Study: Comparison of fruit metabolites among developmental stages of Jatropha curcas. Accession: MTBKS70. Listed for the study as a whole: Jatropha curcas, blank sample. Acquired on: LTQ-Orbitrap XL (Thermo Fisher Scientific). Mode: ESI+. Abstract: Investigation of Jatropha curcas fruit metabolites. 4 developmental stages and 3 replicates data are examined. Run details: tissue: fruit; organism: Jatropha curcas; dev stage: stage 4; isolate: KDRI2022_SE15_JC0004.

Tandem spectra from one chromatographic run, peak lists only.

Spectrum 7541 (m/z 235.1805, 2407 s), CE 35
m/e, rel. int.
86.018, 1.000
87.066, 0.063

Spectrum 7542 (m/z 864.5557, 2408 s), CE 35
m/e, rel. int.
563.294, 0.012
607.263, 0.016
636.399, 0.010
654.185, 0.014
676.329, 0.017
694.299, 0.014
720.352, 0.024
733.302, 0.039
734.351, 0.014
751.299, 0.069
752.342, 0.019
762.340, 0.012
777.270, 0.014
818.364, 0.014
819.310, 0.042
820.447, 0.011
828.511, 0.010
836.306, 0.057
837.435, 0.015
846.369, 1.000
847.366, 0.340

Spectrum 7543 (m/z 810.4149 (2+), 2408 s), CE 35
m/e, rel. int.
308.185, 0.039
439.140, 0.019
456.235, 0.028
538.322, 0.018
665.830, 0.082
666.571, 0.154
679.921, 0.401
680.634, 0.500
682.480, 0.019
722.751, 0.180
723.559, 0.053
727.894, 0.046
728.928, 0.025
736.464, 0.629
737.110, 1.000
738.014, 0.042
780.209, 0.021
787.846, 0.052
788.525, 0.219
792.684, 0.021
793.639, 0.078
801.828, 0.378
802.436, 0.479
994.353, 0.046
995.393, 0.057
1065.429, 0.082
1066.422, 0.105
1067.417, 0.022
1164.355, 0.223
1165.460, 0.248
1166.483, 0.072
1221.452, 0.079
1222.411, 0.113
1223.467, 0.033
1358.625, 0.022
1359.581, 0.025

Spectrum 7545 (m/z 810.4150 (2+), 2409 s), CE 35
m/e, rel. int.
308.181, 0.034
456.165, 0.024
538.266, 0.020
665.820, 0.081
666.433, 0.040
667.050, 0.036
680.078, 0.530
681.063, 0.092
722.631, 0.134
723.558, 0.025
727.823, 0.027
728.501, 0.021
736.572, 1.000
737.586, 0.190
780.312, 0.016
788.093, 0.167
789.031, 0.041
792.773, 0.023
793.416, 0.036
794.036, 0.035
801.363, 0.041
802.093, 0.103
994.326, 0.044
995.363, 0.020
1065.441, 0.075
1066.406, 0.043
1067.472, 0.015
1163.855, 0.014
1164.500, 0.183
1165.501, 0.100
1166.465, 0.038
1221.511, 0.073
1222.533, 0.051
1223.590, 0.016
1358.486, 0.013
1359.625, 0.015

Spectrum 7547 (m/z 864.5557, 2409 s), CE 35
m/e, rel. int.
563.303, 0.011
607.323, 0.016
654.371, 0.015
676.276, 0.014
694.274, 0.016
720.268, 0.025
733.398, 0.040
734.545, 0.012
751.363, 0.065
752.337, 0.023
762.309, 0.014
777.373, 0.018
818.364, 0.013
819.266, 0.032
820.319, 0.012
828.434, 0.014
836.454, 0.044
837.446, 0.015
846.421, 1.000
847.396, 0.342

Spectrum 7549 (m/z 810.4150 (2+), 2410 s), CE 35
m/e, rel. int.
308.219, 0.024
439.314, 0.019
456.106, 0.019
538.312, 0.023
539.274, 0.013
555.384, 0.021
626.322, 0.019
665.958, 0.072
666.593, 0.102
680.174, 0.528
681.025, 0.180
722.767, 0.140
723.512, 0.045
727.760, 0.024
728.555, 0.035
736.722, 1.000
737.500, 0.379
780.387, 0.015
788.245, 0.135
789.054, 0.068
793.746, 0.044
794.531, 0.017
802.286, 0.564
803.039, 0.062
994.307, 0.031
995.384, 0.046
1065.370, 0.059
1066.414, 0.103
1067.447, 0.028
1164.387, 0.113
1165.425, 0.221
1166.498, 0.078
1221.567, 0.072
1222.502, 0.089
1223.495, 0.034
1359.839, 0.014

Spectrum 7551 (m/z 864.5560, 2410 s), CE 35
m/e, rel. int.
581.268, 0.011
607.266, 0.016
636.310, 0.011
654.302, 0.013
676.293, 0.017
694.319, 0.013
720.355, 0.021
733.368, 0.038
751.349, 0.076
752.324, 0.018
762.260, 0.017
777.319, 0.012
819.357, 0.041
828.461, 0.015
836.316, 0.060
837.377, 0.011
846.346, 1.000
847.344, 0.343

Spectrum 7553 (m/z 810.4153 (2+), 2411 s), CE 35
m/e, rel. int.
308.125, 0.036
421.194, 0.024
439.209, 0.025
456.204, 0.031
538.349, 0.023
555.319, 0.025
626.291, 0.019
665.850, 0.121
666.554, 0.131
671.547, 0.027
679.822, 0.455
680.497, 0.521
681.493, 0.051
722.568, 0.198
723.578, 0.041
727.679, 0.060
728.484, 0.025
736.336, 1.000
736.947, 0.672
737.553, 0.267
788.113, 0.217
789.092, 0.061
793.190, 0.106
794.127, 0.062
801.849, 0.214
994.335, 0.068
995.438, 0.039
1065.465, 0.111
1066.420, 0.058
1067.403, 0.023
1164.461, 0.305
1165.477, 0.182
1166.480, 0.069
1221.434, 0.120
1222.474, 0.087
1223.485, 0.028

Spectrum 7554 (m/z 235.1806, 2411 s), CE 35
m/e, rel. int.
86.033, 1.000
87.053, 0.053

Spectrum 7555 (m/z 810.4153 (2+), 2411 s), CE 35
m/e, rel. int.
308.218, 0.021
456.211, 0.027
555.267, 0.013
611.898, 0.013
626.363, 0.014
666.186, 0.125
667.011, 0.061
671.372, 0.019
679.767, 0.089
680.438, 0.562
681.419, 0.050
722.384, 0.024
723.061, 0.144
724.001, 0.017
728.233, 0.040
736.780, 1.000
737.555, 0.212
788.348, 0.171
789.150, 0.044
793.588, 0.041
794.225, 0.030
801.837, 0.129
802.500, 0.449
994.504, 0.026
995.464, 0.032
1065.507, 0.066
1066.477, 0.075
1067.497, 0.026
1137.550, 0.018
1164.446, 0.097
1165.490, 0.219
1166.479, 0.070
1221.542, 0.047
1222.514, 0.092
1223.523, 0.036
1359.468, 0.019

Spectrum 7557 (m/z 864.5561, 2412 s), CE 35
m/e, rel. int.
581.152, 0.012
607.322, 0.012
636.255, 0.014
649.126, 0.012
654.333, 0.014
676.439, 0.010
694.353, 0.016
720.379, 0.022
733.343, 0.039
734.372, 0.013
750.715, 0.013
751.357, 0.057
752.340, 0.020
762.175, 0.013
777.307, 0.014
818.530, 0.016
819.404, 0.035
828.338, 0.016
836.354, 0.052
837.482, 0.013
846.369, 1.000
847.467, 0.361

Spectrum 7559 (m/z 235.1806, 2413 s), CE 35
m/e, rel. int.
86.039, 1.000
87.068, 0.066

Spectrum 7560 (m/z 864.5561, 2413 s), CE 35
m/e, rel. int.
581.240, 0.013
607.220, 0.015
654.337, 0.011
676.421, 0.014
694.450, 0.012
720.415, 0.021
721.342, 0.011
733.371, 0.022
734.448, 0.018
751.201, 0.044
752.451, 0.028
762.259, 0.011
818.512, 0.012
819.351, 0.025
820.223, 0.021
828.417, 0.011
829.490, 0.013
836.447, 0.038
837.468, 0.023
846.354, 1.000
847.398, 0.710

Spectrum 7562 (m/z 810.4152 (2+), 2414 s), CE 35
m/e, rel. int.
308.244, 0.047
439.274, 0.024
456.207, 0.032
538.415, 0.026
555.176, 0.026
626.260, 0.021
665.845, 0.134
666.570, 0.103
671.267, 0.023
680.049, 0.739
681.091, 0.166
722.602, 0.200
723.535, 0.038
727.836, 0.064
728.736, 0.018
736.321, 0.916
737.018, 1.000
738.024, 0.062
788.043, 0.226
788.978, 0.054
792.935, 0.064
793.670, 0.067
801.753, 0.192
802.553, 0.023
994.363, 0.067
995.299, 0.033
996.449, 0.018
1065.418, 0.111
1066.391, 0.048
1067.428, 0.032
1164.414, 0.301
1165.417, 0.185
1166.471, 0.065
1221.459, 0.118
1222.506, 0.075
1223.413, 0.022

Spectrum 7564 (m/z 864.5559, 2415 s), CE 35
m/e, rel. int.
607.409, 0.013
636.371, 0.012
654.265, 0.013
676.283, 0.015
694.304, 0.014
720.395, 0.017
733.352, 0.039
734.400, 0.013
751.333, 0.078
752.386, 0.014
762.373, 0.013
777.353, 0.017
818.521, 0.010
819.384, 0.038
828.443, 0.012
836.363, 0.051
837.439, 0.015
846.320, 1.000
847.390, 0.350

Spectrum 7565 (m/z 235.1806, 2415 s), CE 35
m/e, rel. int.
86.068, 1.000
87.138, 0.056

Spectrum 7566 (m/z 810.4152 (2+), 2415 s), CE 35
m/e, rel. int.
308.199, 0.039
439.251, 0.021
456.301, 0.026
538.294, 0.020
555.342, 0.023
626.316, 0.019
666.155, 0.198
666.981, 0.028
680.117, 0.704
680.996, 0.171
722.713, 0.179
723.508, 0.034
727.747, 0.034
728.554, 0.026
736.375, 0.604
737.021, 1.000
738.003, 0.022
780.363, 0.020
787.845, 0.070
788.535, 0.180
793.144, 0.050
794.066, 0.062
801.847, 0.419
802.505, 0.322
994.404, 0.057
995.480, 0.040
1065.411, 0.103
1066.424, 0.095
1067.523, 0.019
1136.470, 0.018
1164.408, 0.240
1165.491, 0.217
1166.507, 0.053
1221.463, 0.105
1222.489, 0.103
1223.578, 0.031

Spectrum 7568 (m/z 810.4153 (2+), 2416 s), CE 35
m/e, rel. int.
308.177, 0.034
439.076, 0.027
456.250, 0.042
538.199, 0.032
555.222, 0.027
666.053, 0.196
667.034, 0.046
679.851, 0.480
680.583, 0.433
681.527, 0.036
722.353, 0.122
723.156, 0.131
727.885, 0.044
728.500, 0.031
736.351, 1.000
737.041, 0.824
737.965, 0.073
780.338, 0.022
788.093, 0.230
789.041, 0.066
792.806, 0.040
793.649, 0.104
794.535, 0.027
801.858, 0.220
994.378, 0.067
995.402, 0.031
1065.435, 0.132
1066.476, 0.069
1067.467, 0.030
1164.478, 0.320
1165.457, 0.172
1166.463, 0.064
1221.507, 0.131
1222.512, 0.084
1223.551, 0.025
1358.462, 0.030

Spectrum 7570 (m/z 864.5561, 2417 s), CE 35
m/e, rel. int.
563.367, 0.011
581.448, 0.010
607.402, 0.016
636.361, 0.014
649.284, 0.011
654.212, 0.013
676.364, 0.012
694.203, 0.016
720.342, 0.025
733.386, 0.031
734.363, 0.014
751.311, 0.079
752.362, 0.019
762.232, 0.013
777.258, 0.017
818.580, 0.016
819.384, 0.034
820.297, 0.011
828.408, 0.015
836.335, 0.049
837.446, 0.013
846.333, 1.000
847.383, 0.365

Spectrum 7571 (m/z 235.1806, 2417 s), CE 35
m/e, rel. int.
86.035, 1.000
87.129, 0.063

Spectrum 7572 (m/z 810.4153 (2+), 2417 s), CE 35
m/e, rel. int.
308.294, 0.021
439.188, 0.018
456.162, 0.034
538.101, 0.014
666.178, 0.146
667.004, 0.033
671.685, 0.020
680.158, 0.570
681.036, 0.159
682.276, 0.016
722.734, 0.145
723.399, 0.040
728.168, 0.046
736.169, 0.076
736.781, 1.000
737.546, 0.214
780.290, 0.018
788.256, 0.149
789.012, 0.085
793.114, 0.039
794.074, 0.057
801.883, 0.291
802.562, 0.367
994.336, 0.023
995.422, 0.030
1065.410, 0.070
1066.446, 0.077
1067.480, 0.021
1137.601, 0.011
1164.375, 0.147
1165.454, 0.232
1166.536, 0.065
1221.528, 0.053
1222.472, 0.088
1223.456, 0.026
1359.465, 0.018

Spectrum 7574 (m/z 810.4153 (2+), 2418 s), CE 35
m/e, rel. int.
308.179, 0.026
439.340, 0.013
456.252, 0.023
538.366, 0.014
555.258, 0.013
665.875, 0.079
666.562, 0.079
680.087, 0.488
681.059, 0.116
682.091, 0.012
722.599, 0.116
723.630, 0.032
727.551, 0.036
728.514, 0.027
736.534, 1.000
737.561, 0.245
780.218, 0.011
787.872, 0.090
788.601, 0.076
793.135, 0.066
793.919, 0.029
801.347, 0.037
801.986, 0.142
994.355, 0.048
995.463, 0.028
1065.375, 0.076
1066.427, 0.046
1067.367, 0.018
1164.423, 0.193
1165.465, 0.104
1166.489, 0.035
1221.476, 0.079
1222.532, 0.047
1223.468, 0.024
1358.404, 0.013
1359.554, 0.012

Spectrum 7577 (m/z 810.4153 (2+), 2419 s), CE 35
m/e, rel. int.
308.226, 0.042
439.007, 0.033
456.283, 0.040
538.212, 0.035
555.253, 0.029
666.155, 0.168
667.089, 0.046
680.071, 0.716
681.101, 0.193
722.399, 0.083
723.097, 0.130
727.636, 0.050
728.618, 0.033
736.358, 0.834
736.997, 1.000
737.977, 0.121
780.218, 0.024
788.106, 0.260
789.023, 0.068
793.169, 0.091
794.135, 0.050
801.755, 0.350
802.478, 0.088
994.338, 0.062
995.404, 0.032
1065.420, 0.136
1066.500, 0.079
1067.526, 0.020
1136.431, 0.019
1164.391, 0.294
1165.458, 0.197
1166.509, 0.050
1221.486, 0.118
1222.519, 0.081
1223.474, 0.036
1358.477, 0.027

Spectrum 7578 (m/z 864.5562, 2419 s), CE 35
m/e, rel. int.
607.249, 0.011
654.303, 0.011
676.241, 0.011
694.340, 0.012
720.399, 0.018
733.376, 0.036
751.351, 0.053
777.304, 0.010
819.308, 0.021
828.471, 0.012
836.451, 0.034
846.344, 1.000

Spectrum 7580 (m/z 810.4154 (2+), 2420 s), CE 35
m/e, rel. int.
308.173, 0.026
439.166, 0.020
456.253, 0.026
538.255, 0.013
626.187, 0.014
665.854, 0.087
666.548, 0.067
671.305, 0.015
680.028, 0.525
681.037, 0.118
722.315, 0.083
723.055, 0.096
727.638, 0.029
728.351, 0.016
736.569, 1.000
737.522, 0.168
764.172, 0.013
788.044, 0.161
789.131, 0.022
793.502, 0.057
794.472, 0.018
801.795, 0.161
994.327, 0.041
995.449, 0.021
1065.413, 0.066
1066.464, 0.048
1067.485, 0.017
1136.409, 0.016
1164.511, 0.221
1165.490, 0.110
1166.486, 0.040
1221.445, 0.079
1222.547, 0.062
1223.488, 0.021
1358.443, 0.018
1359.475, 0.014

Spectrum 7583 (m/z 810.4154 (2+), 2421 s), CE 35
m/e, rel. int.
308.187, 0.034
439.138, 0.028
456.165, 0.037
538.306, 0.020
555.238, 0.024
626.299, 0.025
666.014, 0.184
666.805, 0.042
679.805, 0.378
680.455, 0.413
681.421, 0.065
722.614, 0.216
723.617, 0.028
727.752, 0.048
728.511, 0.029
736.314, 0.791
737.077, 1.000
738.407, 0.024
788.056, 0.216
788.875, 0.057
792.863, 0.031
793.644, 0.080
801.899, 0.418
802.966, 0.021
994.464, 0.066
995.375, 0.030
1065.430, 0.103
1066.458, 0.078
1067.551, 0.019
1164.459, 0.270
1165.522, 0.161
1166.518, 0.050
1221.485, 0.105
1222.530, 0.077
1223.557, 0.025
1358.511, 0.028

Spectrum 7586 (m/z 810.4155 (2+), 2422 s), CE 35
m/e, rel. int.
308.250, 0.023
439.138, 0.016
456.188, 0.022
538.126, 0.017
555.299, 0.019
666.040, 0.118
667.009, 0.035
671.602, 0.021
679.495, 0.022
680.107, 0.482
681.140, 0.109
722.594, 0.145
723.452, 0.015
727.729, 0.046
728.615, 0.028
736.567, 1.000
737.542, 0.185
788.044, 0.144
788.930, 0.032
793.159, 0.066
794.133, 0.042
801.728, 0.142
802.592, 0.025
994.387, 0.040
995.377, 0.032
1065.392, 0.091
1066.451, 0.050
1067.497, 0.014
1137.424, 0.013
1164.462, 0.187
1165.421, 0.109
1166.412, 0.042
1221.456, 0.075
1222.531, 0.050
1223.581, 0.015
1358.623, 0.018

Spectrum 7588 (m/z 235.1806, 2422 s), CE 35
m/e, rel. int.
86.057, 1.000
87.075, 0.070

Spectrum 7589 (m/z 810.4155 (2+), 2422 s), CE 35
m/e, rel. int.
308.167, 0.041
439.101, 0.019
456.215, 0.041
538.263, 0.022
555.209, 0.020
666.140, 0.185
667.053, 0.053
679.810, 0.458
680.492, 0.393
681.417, 0.042
722.341, 0.082
723.179, 0.133
727.698, 0.036
728.477, 0.028
736.318, 0.780
737.017, 1.000
738.053, 0.090
788.095, 0.267
788.992, 0.060
793.078, 0.077
793.774, 0.043
794.437, 0.023
801.379, 0.049
802.015, 0.449
994.334, 0.061
995.420, 0.043
1065.360, 0.123
1066.452, 0.051
1067.497, 0.020
1164.496, 0.268
1165.471, 0.181
1166.462, 0.073
1167.456, 0.020
1221.496, 0.130
1222.513, 0.077
1223.610, 0.036

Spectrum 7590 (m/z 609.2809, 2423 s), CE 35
m/e, rel. int.
174.114, 0.031
175.083, 0.015
192.112, 0.021
195.041, 0.183
196.204, 0.057
224.175, 0.016
225.200, 0.016
236.109, 0.064
237.180, 0.032
334.274, 0.015
336.265, 0.015
337.247, 0.017
348.253, 0.013
354.218, 0.012
365.199, 0.074
366.258, 0.147
368.231, 0.072
369.277, 0.094
380.288, 0.012
381.202, 0.013
397.248, 0.633
398.304, 1.000
405.201, 0.016
434.261, 0.025
435.177, 0.032
436.172, 0.096
437.252, 0.113
448.331, 0.720
449.281, 0.872
560.358, 0.013
561.372, 0.020
577.391, 0.062
578.285, 0.415
581.161, 0.014
592.321, 0.056
593.252, 0.042

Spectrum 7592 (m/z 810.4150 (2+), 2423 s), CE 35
m/e, rel. int.
308.179, 0.038
439.043, 0.031
456.136, 0.032
538.320, 0.033
665.879, 0.140
666.602, 0.087
671.283, 0.022
679.830, 0.435
680.474, 0.462
681.420, 0.063
722.376, 0.116
723.222, 0.155
727.740, 0.071
728.539, 0.025
736.371, 1.000
737.035, 0.860
737.990, 0.087
780.226, 0.023
787.928, 0.181
788.621, 0.124
792.741, 0.026
793.403, 0.089
794.108, 0.051
801.250, 0.054
802.031, 0.191
994.370, 0.065
995.450, 0.034
1065.422, 0.134
1066.437, 0.069
1067.442, 0.023
1164.436, 0.327
1165.491, 0.198
1166.498, 0.066
1221.511, 0.118
1222.629, 0.082
1358.608, 0.023

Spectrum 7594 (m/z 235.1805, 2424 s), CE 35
m/e, rel. int.
86.046, 1.000
87.034, 0.064

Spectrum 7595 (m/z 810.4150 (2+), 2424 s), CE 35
m/e, rel. int.
308.197, 0.024
439.301, 0.013
456.159, 0.019
555.354, 0.014
626.402, 0.014
665.776, 0.065
666.428, 0.060
667.124, 0.015
679.806, 0.226
680.629, 0.332
722.675, 0.130
723.654, 0.036
727.577, 0.023
736.579, 1.000
737.570, 0.211
780.403, 0.018
787.809, 0.099
788.469, 0.105
789.390, 0.016
792.700, 0.019
793.565, 0.063
794.542, 0.023
801.329, 0.043
802.060, 0.289
994.485, 0.033
995.459, 0.021
1065.342, 0.069
1066.424, 0.050
1067.535, 0.016
1164.492, 0.194
1165.487, 0.086
1166.380, 0.034
1221.406, 0.063
1222.452, 0.060
1223.365, 0.026
1358.493, 0.014

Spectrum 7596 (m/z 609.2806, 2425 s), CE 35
m/e, rel. int.
174.127, 0.033
175.130, 0.014
192.192, 0.014
193.081, 0.014
195.042, 0.168
196.122, 0.064
224.256, 0.027
236.143, 0.079
237.165, 0.025
334.216, 0.013
336.136, 0.015
337.271, 0.030
349.107, 0.017
354.299, 0.013
365.241, 0.091
366.269, 0.130
367.242, 0.017
368.266, 0.096
369.220, 0.083
380.265, 0.018
381.160, 0.015
397.247, 0.708
398.251, 1.000
413.302, 0.021
414.428, 0.020
434.265, 0.025
435.261, 0.028
436.145, 0.121
437.190, 0.133
448.247, 0.755
449.190, 0.976
561.256, 0.013
577.222, 0.075
578.277, 0.333
592.320, 0.061
593.276, 0.028

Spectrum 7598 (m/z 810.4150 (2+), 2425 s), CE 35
m/e, rel. int.
308.229, 0.028
456.233, 0.024
538.205, 0.017
555.310, 0.018
665.780, 0.065
666.514, 0.068
667.376, 0.013
671.560, 0.023
680.071, 0.484
681.078, 0.095
682.479, 0.014
722.468, 0.085
723.113, 0.065
727.324, 0.013
728.096, 0.040
736.162, 0.188
736.769, 1.000
738.005, 0.043
788.056, 0.158
789.092, 0.038
793.208, 0.068
793.861, 0.018
794.488, 0.020
801.778, 0.147
994.298, 0.031
995.301, 0.030
1065.371, 0.093
1066.404, 0.040
1164.432, 0.187
1165.451, 0.099
1166.385, 0.049
1221.448, 0.072
1222.448, 0.056
1223.513, 0.016
1358.498, 0.014
1359.580, 0.012

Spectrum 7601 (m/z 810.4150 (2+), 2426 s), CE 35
m/e, rel. int.
308.214, 0.029
439.191, 0.014
456.253, 0.022
538.133, 0.015
555.337, 0.015
626.335, 0.013
665.829, 0.051
666.493, 0.093
671.319, 0.017
680.104, 0.488
680.898, 0.070
681.519, 0.040
722.640, 0.117
723.490, 0.034
728.116, 0.045
736.603, 1.000
737.638, 0.168
788.057, 0.161
789.033, 0.048
793.094, 0.049
793.807, 0.029
794.501, 0.015
801.763, 0.219
802.450, 0.066
994.376, 0.037
995.404, 0.019
1065.407, 0.068
1066.441, 0.048
1067.480, 0.015
1164.385, 0.157
1165.433, 0.139
1166.468, 0.037
1221.498, 0.068
1222.460, 0.045
1223.448, 0.016
1358.608, 0.015

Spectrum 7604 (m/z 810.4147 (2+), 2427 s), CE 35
m/e, rel. int.
308.171, 0.033
439.229, 0.019
456.229, 0.037
538.345, 0.029
555.214, 0.029
626.276, 0.017
666.071, 0.213
667.014, 0.035
671.269, 0.026
680.076, 0.836
680.995, 0.164
722.675, 0.208
723.572, 0.056
727.671, 0.044
728.508, 0.025
736.346, 1.000
737.062, 0.811
738.051, 0.072
780.380, 0.018
788.082, 0.212
789.016, 0.073
793.139, 0.108
794.088, 0.040
801.859, 0.268
994.357, 0.062
995.450, 0.026
1065.450, 0.143
1066.473, 0.052
1163.843, 0.034
1164.451, 0.263
1165.465, 0.199
1166.621, 0.045
1221.451, 0.129
1222.490, 0.073
1223.418, 0.027
1358.488, 0.027

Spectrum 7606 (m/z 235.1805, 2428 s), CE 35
m/e, rel. int.
86.031, 1.000
87.147, 0.057

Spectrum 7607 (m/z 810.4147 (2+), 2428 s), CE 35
m/e, rel. int.
308.193, 0.047
407.253, 0.028
456.165, 0.040
538.373, 0.028
609.294, 0.023
665.997, 0.152
666.931, 0.034
671.249, 0.020
679.741, 0.456
680.342, 0.436
681.026, 0.167
682.074, 0.020
722.603, 0.224
723.607, 0.039
728.108, 0.073
736.297, 0.893
737.065, 1.000
738.168, 0.076
787.846, 0.178
788.557, 0.153
789.383, 0.022
793.033, 0.089
793.988, 0.081
801.777, 0.361
802.519, 0.138
994.344, 0.063
995.532, 0.028
1065.448, 0.117
1066.375, 0.063
1067.467, 0.025
1164.434, 0.307
1165.411, 0.212
1166.533, 0.071
1221.532, 0.120
1222.481, 0.078
1223.489, 0.030

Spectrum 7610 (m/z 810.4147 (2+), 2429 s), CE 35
m/e, rel. int.
308.197, 0.022
439.249, 0.019
456.275, 0.021
538.392, 0.017
626.255, 0.012
657.589, 0.014
666.054, 0.123
667.020, 0.028
679.839, 0.304
680.581, 0.271
681.574, 0.021
722.613, 0.120
723.708, 0.024
727.732, 0.045
728.616, 0.012
736.594, 1.000
737.546, 0.145
779.825, 0.013
788.070, 0.151
789.022, 0.044
793.180, 0.067
793.992, 0.028
801.895, 0.111
994.444, 0.040
995.467, 0.022
1065.407, 0.075
1066.395, 0.045
1067.425, 0.012
1136.470, 0.012
1164.404, 0.184
1165.513, 0.107
1166.549, 0.029
1221.536, 0.068
1222.564, 0.041
1223.549, 0.018
1358.464, 0.016
